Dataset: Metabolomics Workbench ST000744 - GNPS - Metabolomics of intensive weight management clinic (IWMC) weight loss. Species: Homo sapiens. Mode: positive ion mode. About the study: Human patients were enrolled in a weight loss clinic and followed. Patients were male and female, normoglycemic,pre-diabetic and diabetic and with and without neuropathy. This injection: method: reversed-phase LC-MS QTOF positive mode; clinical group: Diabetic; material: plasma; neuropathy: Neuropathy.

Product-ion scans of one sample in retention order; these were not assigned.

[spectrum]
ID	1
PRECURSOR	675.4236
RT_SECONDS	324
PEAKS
184.0728|20,
617.1771|1,
675.4286|100

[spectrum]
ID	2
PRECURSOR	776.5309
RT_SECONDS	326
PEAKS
184.0734|67,
185.0764|11,
223.0629|15,
267.0000|16,
281.0519|42,
297.0814|16,
341.0190|38,
355.0713|90,
371.1025|100,
415.0416|6,
429.0890|45,
445.1214|55,
503.1118|36,
519.1319|6,
593.4584|18,
689.5568|15,
717.4514|20,
741.2004|38

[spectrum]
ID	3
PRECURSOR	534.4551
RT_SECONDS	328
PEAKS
88.1119|40,
129.0543|3,
143.1164|4,
144.1116|2,
185.1460|7,
199.1691|6,
397.0578|6,
439.1357|13,
457.2695|5,
503.8339|2,
517.3376|28,
517.4430|10,
534.4614|100

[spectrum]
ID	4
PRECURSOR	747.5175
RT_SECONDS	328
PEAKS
184.0730|20,
301.1417|4,
689.5630|100,
747.5089|3

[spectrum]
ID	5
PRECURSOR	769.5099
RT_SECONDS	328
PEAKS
184.0736|7,
528.4726|10,
586.5166|3,
652.4652|15,
710.4083|2,
711.4979|1,
711.5414|47,
712.5321|4,
719.5144|2,
767.4728|2,
769.5178|100

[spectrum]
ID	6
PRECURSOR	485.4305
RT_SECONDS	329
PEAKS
59.0623|28,
256.2699|2,
265.2772|2,
425.3361|1,
436.4193|3,
467.3622|4,
468.4155|1,
468.4323|3,
485.4336|100

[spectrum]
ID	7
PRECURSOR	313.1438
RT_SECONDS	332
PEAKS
91.0547|78,
149.0227|100,
205.0865|32,
239.0670|6,
296.1906|8,
313.1463|52

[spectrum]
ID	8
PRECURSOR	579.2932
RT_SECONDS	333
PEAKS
301.1413|100,
579.2945|18

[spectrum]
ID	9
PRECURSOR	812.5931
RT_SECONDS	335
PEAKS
184.0727|12,
752.5333|5,
754.5419|100,
812.6044|49

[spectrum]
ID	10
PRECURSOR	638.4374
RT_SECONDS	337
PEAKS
88.1125|14,
271.2089|4,
279.1143|3,
335.1783|4,
453.1190|6,
509.1854|19,
565.2473|16,
621.3126|100,
638.4360|88

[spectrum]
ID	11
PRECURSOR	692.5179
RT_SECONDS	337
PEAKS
184.0733|25,
301.1387|4,
302.1458|2,
413.2688|8,
414.2742|15,
692.5280|100

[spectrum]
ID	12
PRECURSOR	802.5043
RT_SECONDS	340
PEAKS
203.1429|3,
219.1740|100,
220.1774|65,
619.4729|16,
729.4688|7,
743.4659|17,
785.5338|41

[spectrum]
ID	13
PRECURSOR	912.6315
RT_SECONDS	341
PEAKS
184.0732|7,
781.5670|4,
854.5741|100,
912.6295|30

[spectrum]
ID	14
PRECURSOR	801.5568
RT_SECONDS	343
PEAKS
219.1747|73,
784.5300|14,
801.5590|100

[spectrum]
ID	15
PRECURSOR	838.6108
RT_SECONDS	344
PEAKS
184.0726|10,
780.5564|100,
838.6088|25

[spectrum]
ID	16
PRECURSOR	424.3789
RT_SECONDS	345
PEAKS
59.0608|24,
90.0191|5,
149.0239|11,
172.0942|100,
177.1040|15,
239.1485|30,
373.7548|11,
389.3629|6,
407.1450|12,
407.2660|39,
407.3116|18,
407.3348|31,
407.3563|49,
407.3871|35

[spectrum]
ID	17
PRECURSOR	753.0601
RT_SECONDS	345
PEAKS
184.0724|36,
542.4948|9,
596.4656|3,
619.4701|12,
666.4847|23,
667.4951|4,
703.5775|83,
720.4965|4,
725.5599|100,
726.5616|17,
727.5820|9,
743.4702|11,
753.0511|34

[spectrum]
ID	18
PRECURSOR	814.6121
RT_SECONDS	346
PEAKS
184.0732|11,
756.5577|100,
814.6071|31

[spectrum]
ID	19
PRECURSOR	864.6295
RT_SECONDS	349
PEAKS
184.0721|9,
521.5145|4,
522.5154|5,
806.5728|100,
846.6201|14,
864.6286|38

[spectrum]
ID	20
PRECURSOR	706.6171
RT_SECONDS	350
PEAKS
184.0733|100,
185.0765|40,
186.0778|34,
187.0807|5,
688.5764|5,
704.3337|3

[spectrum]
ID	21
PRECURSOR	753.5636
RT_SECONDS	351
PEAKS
184.0743|94,
185.0762|5,
542.4935|16,
543.5171|5,
570.4647|9,
619.4589|11,
620.4763|7,
666.4791|22,
667.4929|13,
694.4688|5,
703.5745|91,
704.5801|67,
725.5606|100,
726.5643|54,
726.5927|9,
727.5801|14,
743.4730|11,
744.4712|9

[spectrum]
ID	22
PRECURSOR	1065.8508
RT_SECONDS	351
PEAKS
184.0739|11,
666.4794|8,
703.5801|100,
704.5781|11,
725.5620|68,
726.5606|8,
1065.8467|55

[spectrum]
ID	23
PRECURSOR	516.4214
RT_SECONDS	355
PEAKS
127.1094|4,
155.1425|4,
299.2277|6,
327.2528|57,
355.2841|100,
411.3506|4,
481.3891|3

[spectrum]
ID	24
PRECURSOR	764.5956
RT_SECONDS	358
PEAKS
184.0727|29,
337.2739|7,
579.5370|7,
623.5065|94,
706.5403|100,
751.5733|4

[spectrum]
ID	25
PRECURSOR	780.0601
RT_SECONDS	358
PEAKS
184.0729|100,
595.4722|3,
596.4751|17,
597.4787|11,
720.4670|18,
721.4755|14,
778.0641|3

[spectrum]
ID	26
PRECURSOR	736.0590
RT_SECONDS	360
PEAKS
86.0937|3,
124.9994|4,
184.0737|45,
185.0773|19,
186.0782|18,
187.0791|5,
520.5001|2,
522.5253|10,
528.5040|4,
546.5287|7,
552.5308|21,
553.5385|4,
676.5327|28,
677.5181|5,
706.5215|12,
707.0231|7,
732.5523|18,
736.0598|100

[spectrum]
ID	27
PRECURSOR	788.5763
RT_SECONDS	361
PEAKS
184.0721|27,
478.3337|8,
603.5327|64,
605.4915|10,
623.5067|9,
647.4989|20,
661.4130|3,
728.5589|8,
728.5860|11,
729.4897|19,
729.5925|6,
730.5263|10,
730.6003|100,
786.0355|4

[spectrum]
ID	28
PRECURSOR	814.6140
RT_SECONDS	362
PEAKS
184.0731|19,
627.5336|5,
628.5274|5,
628.5549|3,
629.5454|30,
673.5196|8,
754.5414|5,
756.5582|100,
779.5568|4,
806.5812|6

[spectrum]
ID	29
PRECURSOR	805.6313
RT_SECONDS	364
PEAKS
184.0726|40,
622.4897|3,
746.4843|4,
782.5776|3,
804.0005|2,
805.6224|100

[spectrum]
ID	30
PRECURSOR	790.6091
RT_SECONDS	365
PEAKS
184.0723|16,
732.5579|100

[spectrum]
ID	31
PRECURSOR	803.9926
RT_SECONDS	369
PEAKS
146.9809|4,
184.0731|32,
185.0765|4,
599.5051|7,
621.4861|100,
745.4828|93,
782.5771|35,
783.5762|36,
784.5812|13

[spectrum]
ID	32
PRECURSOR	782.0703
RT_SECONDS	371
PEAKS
86.0974|4,
124.9998|9,
184.0727|100,
184.9616|3,
496.3403|7,
526.3314|3,
780.0773|18

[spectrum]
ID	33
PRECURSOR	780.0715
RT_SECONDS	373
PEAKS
146.9813|4,
184.0726|40,
185.0754|5,
575.4885|3,
575.5087|5,
597.4866|31,
721.4832|41,
758.5710|54,
759.5672|100,
760.5803|42

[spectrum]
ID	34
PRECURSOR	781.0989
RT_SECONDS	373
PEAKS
146.9811|19,
184.0718|61,
575.5064|16,
576.5085|18,
597.4860|88,
598.4879|64,
621.4756|5,
721.4771|76,
722.4880|100,
758.5718|42,
759.5741|27,
760.5757|38,
761.5675|12,
761.5941|7,
762.5933|8

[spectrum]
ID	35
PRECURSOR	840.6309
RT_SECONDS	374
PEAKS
184.0732|10,
782.5712|100,
840.6196|24

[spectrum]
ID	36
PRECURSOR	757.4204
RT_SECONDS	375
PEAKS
184.0728|100,
185.0731|8,
186.0732|4

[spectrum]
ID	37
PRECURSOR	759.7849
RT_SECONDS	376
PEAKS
86.0974|5,
124.9997|11,
184.0725|100,
184.8565|5,
184.9623|6,
185.0750|40,
496.3401|4,
497.3438|5,
757.1555|20

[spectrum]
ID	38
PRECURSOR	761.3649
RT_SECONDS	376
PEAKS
124.9988|3,
184.0730|100,
185.0760|45,
186.0772|34,
187.0799|5,
759.1534|6

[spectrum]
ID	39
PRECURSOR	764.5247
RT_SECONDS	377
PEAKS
579.5369|58,
623.5065|100,
764.5318|95

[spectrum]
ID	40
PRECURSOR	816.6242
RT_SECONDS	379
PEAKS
184.0729|13,
758.5736|100,
816.6147|39

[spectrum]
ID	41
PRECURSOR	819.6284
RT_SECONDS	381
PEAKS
184.0737|100,
185.0750|10,
636.5250|8,
647.5073|7,
747.4877|6,
748.4972|6,
760.4904|7,
760.5593|6,
760.5931|12,
761.5860|89,
771.4936|9,
784.5835|6,
785.6039|5,
806.5598|12,
807.5691|14,
808.5511|6,
808.5914|47,
809.5762|5

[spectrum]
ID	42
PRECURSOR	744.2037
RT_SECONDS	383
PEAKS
184.0725|100,
185.0756|11,
575.4991|11,
601.5158|8,
602.5179|6,
603.4994|6,
603.5217|8,
603.5450|4

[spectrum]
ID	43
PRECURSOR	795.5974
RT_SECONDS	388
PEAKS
184.0724|12,
185.0761|2,
186.0798|1,
579.5378|3,
606.5503|3,
606.5768|1,
612.5103|1,
623.5082|1,
654.5583|1,
736.5137|2,
747.4962|3,
778.5701|2,
784.5884|22,
785.5951|1,
787.6036|1,
795.5987|100

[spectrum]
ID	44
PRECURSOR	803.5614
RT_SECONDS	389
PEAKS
184.0703|6,
185.0773|1,
219.1750|1,
220.1747|1,
413.2514|1,
413.2827|1,
478.3330|4,
528.2758|1,
528.3467|7,
529.3550|1,
563.3431|1,
601.5134|3,
675.4431|3,
784.5772|2,
786.5218|1,
796.5828|4,
798.5922|1,
803.5657|100

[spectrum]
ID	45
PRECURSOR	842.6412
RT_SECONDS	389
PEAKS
184.0731|10,
784.5892|100,
842.6411|23

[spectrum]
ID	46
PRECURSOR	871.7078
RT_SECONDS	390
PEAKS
184.0724|8,
784.5856|100,
789.5656|7

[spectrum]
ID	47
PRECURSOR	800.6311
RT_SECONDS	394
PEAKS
184.0722|17,
742.5760|100

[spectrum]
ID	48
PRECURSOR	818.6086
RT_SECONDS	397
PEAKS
184.0728|20,
760.5889|62,
818.6124|100

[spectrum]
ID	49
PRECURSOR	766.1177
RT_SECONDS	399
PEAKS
184.0728|43,
580.5392|3,
625.5208|100,
760.5897|8

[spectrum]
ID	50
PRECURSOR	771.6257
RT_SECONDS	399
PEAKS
184.0730|48,
185.0763|8,
186.0784|4,
577.5214|3,
599.5016|9,
723.4913|13,
760.5867|100,
761.5893|9

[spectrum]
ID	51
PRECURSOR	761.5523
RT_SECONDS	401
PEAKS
86.0970|5,
124.9992|11,
184.0722|100,
184.8563|6,
184.9606|6,
185.0746|41,
496.3408|4,
497.3441|5,
578.5238|3,
759.1639|23

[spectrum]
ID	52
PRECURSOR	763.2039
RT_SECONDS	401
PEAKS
124.9993|4,
184.0732|100,
185.0762|37,
186.0773|23

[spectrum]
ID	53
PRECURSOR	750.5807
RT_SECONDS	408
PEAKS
184.0734|5,
203.1789|4,
269.2258|4,
292.3007|4,
361.2748|100,
364.2645|3,
387.2890|7,
390.2788|66,
484.2865|10,
609.5269|45,
732.5349|6

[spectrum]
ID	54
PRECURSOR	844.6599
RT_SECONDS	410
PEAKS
184.0726|12,
786.6038|100,
844.6480|30

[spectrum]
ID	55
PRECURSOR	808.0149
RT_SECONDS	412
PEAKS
146.9816|6,
184.0736|52,
185.0760|5,
603.5406|12,
625.5189|56,
749.5080|78,
786.6072|65,
787.6075|100,
788.6134|31

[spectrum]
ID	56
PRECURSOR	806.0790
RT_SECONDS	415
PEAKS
184.0720|41,
502.3327|8,
503.3329|3,
506.3637|8,
603.5249|2,
604.5468|2,
623.5160|1,
663.9477|4,
665.5573|2,
747.5076|2,
748.5878|2,
763.4664|2,
784.5672|1,
786.5995|2,
806.0786|100

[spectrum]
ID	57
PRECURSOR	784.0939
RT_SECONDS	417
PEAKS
184.0726|100,
185.0767|7

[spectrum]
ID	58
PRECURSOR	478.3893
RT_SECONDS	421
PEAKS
88.1124|100,
281.0511|3,
443.3377|6,
478.3947|62

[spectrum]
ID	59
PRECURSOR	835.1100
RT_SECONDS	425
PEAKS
146.9815|8,
184.0726|17,
629.5533|12,
630.5549|13,
651.5333|59,
652.5397|75,
775.5258|65,
776.5319|100,
835.1075|11

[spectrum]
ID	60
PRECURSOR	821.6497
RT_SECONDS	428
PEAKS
184.0732|49,
185.0761|7,
762.6070|8,
763.6094|100

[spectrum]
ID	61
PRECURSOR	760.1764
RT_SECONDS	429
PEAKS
125.0003|3,
184.0735|100,
185.0761|14,
742.6315|4

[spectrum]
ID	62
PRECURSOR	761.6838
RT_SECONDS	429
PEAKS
184.0737|100,
185.0766|32,
186.0777|12,
743.6414|6,
759.2068|3

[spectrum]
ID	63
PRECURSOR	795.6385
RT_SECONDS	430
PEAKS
184.0731|100,
185.0755|16,
653.5563|5,
654.5583|82,
793.0617|3

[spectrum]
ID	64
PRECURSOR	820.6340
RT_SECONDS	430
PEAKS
184.0732|20,
762.6063|87,
820.6314|100

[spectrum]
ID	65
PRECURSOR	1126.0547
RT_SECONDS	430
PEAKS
574.5237|100,
1126.0454|72

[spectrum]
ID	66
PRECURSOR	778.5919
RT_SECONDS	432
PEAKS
386.2797|3,
387.2823|4,
389.3063|20,
390.2793|9,
637.5569|100

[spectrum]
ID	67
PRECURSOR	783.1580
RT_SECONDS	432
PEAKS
184.0725|100,
185.0772|12,
599.5546|6,
600.5629|7,
641.5530|8,
642.5543|24,
723.5521|10,
724.5392|6,
724.5709|7,
725.5144|3,
762.5933|7,
781.1452|3,
781.6278|13

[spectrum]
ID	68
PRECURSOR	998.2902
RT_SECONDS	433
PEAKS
281.0548|6,
341.0247|5,
355.0699|17,
371.1023|21,
429.0954|12,
445.1218|10,
503.1206|4,
519.1490|4,
579.5388|12,
593.1448|2,
720.5182|3,
720.5597|13,
810.6181|5,
812.6349|3,
921.6172|4,
963.2573|5,
981.6404|3,
998.2992|100

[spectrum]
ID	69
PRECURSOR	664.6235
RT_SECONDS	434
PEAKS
309.2791|11,
311.2942|14,
662.5012|1,
664.6270|100

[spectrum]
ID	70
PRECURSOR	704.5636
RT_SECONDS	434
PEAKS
184.0717|14,
185.0766|3,
313.2747|2,
315.2839|1,
563.5447|43,
704.5691|100

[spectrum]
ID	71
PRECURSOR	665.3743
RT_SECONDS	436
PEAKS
159.0803|7,
215.1422|11,
241.0564|4,
271.2036|5,
279.1143|6,
297.1252|4,
309.2807|23,
310.2823|20,
311.2934|20,
312.2984|19,
315.1361|5,
335.1812|5,
361.1021|7,
511.2094|10,
567.2665|50,
605.3217|47,
623.3288|100,
665.3765|54

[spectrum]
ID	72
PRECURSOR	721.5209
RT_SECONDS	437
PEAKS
579.5388|19,
580.5406|100

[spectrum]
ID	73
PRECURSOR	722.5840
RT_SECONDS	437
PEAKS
579.5383|12,
580.5411|17,
581.5442|100

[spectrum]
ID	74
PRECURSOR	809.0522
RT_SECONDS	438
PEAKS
184.0732|53,
185.0748|4,
579.5354|5,
580.5294|7,
624.5562|8,
624.5797|12,
625.5771|68,
626.5319|4,
626.5743|5,
748.5559|12,
748.5812|10,
749.4796|5,
749.5656|100,
750.5742|20,
751.5171|5,
751.5606|5,
783.6234|6,
784.5676|7
